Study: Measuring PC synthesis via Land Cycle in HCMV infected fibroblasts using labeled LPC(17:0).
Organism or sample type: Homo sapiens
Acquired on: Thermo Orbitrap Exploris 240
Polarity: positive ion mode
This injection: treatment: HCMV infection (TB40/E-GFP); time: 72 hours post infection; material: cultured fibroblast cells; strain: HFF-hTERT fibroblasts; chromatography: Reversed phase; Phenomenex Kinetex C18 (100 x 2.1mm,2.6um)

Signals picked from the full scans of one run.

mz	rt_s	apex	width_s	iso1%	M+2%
961.744	736	1.3e5	6	-	-
914.766	736	9.6e4	6	-	-
626.234	736	9.5e4	28	-	-
858.827	737	2.3e5	6	-	-
832.775	737	1.7e5	8	-	-
642.618	737	8.9e5	4	51	10
712.696	737	2.1e5	5	-	-
684.665	737	1.5e5	4	-	-
1022.910	737	1.2e5	4	-	-
925.895	738	7.5e5	6	-	-
931.851	738	7.0e5	9	-	-
1267.202	738	6.4e5	3	114	55
924.801	738	6.1e5	4	86	-
1272.158	738	5.8e5	4	79	-
718.650	738	4.5e5	4	50	-
939.822	738	3.7e5	7	-	-
938.817	738	3.5e5	6	-	-
765.616	738	3.4e5	3	-	-
1008.895	738	3.4e5	4	85	-
1480.326	738	3.0e5	5	103	52
779.632	738	2.5e5	4	-	-
898.867	738	1.9e5	6	-	-
713.700	738	1.7e5	3	-	-
802.743	738	1.6e5	4	64	-
1251.181	738	1.3e5	3	-	-
1023.915	738	1.3e5	4	-	-
760.585	738	1.2e5	18	-	-
377.196	739	1.1e5	13	-	-
820.775	739	3.6e5	10	71	-
1298.175	739	1.6e5	5	-	-
1506.343	739	1.4e5	7	122	68
905.871	739	1.2e5	11	-	-
750.559	739	1.1e5	15	-	-
1723.467	739	1.0e5	5	-	-
886.788	740	1.3e6	8	68	-
1299.178	740	2.4e5	3	-	-
464.373	740	1.2e5	19	-	-
880.827	741	6.8e5	9	-	-
897.731	741	4.2e5	9	67	35
1532.357	741	3.5e5	6	129	78
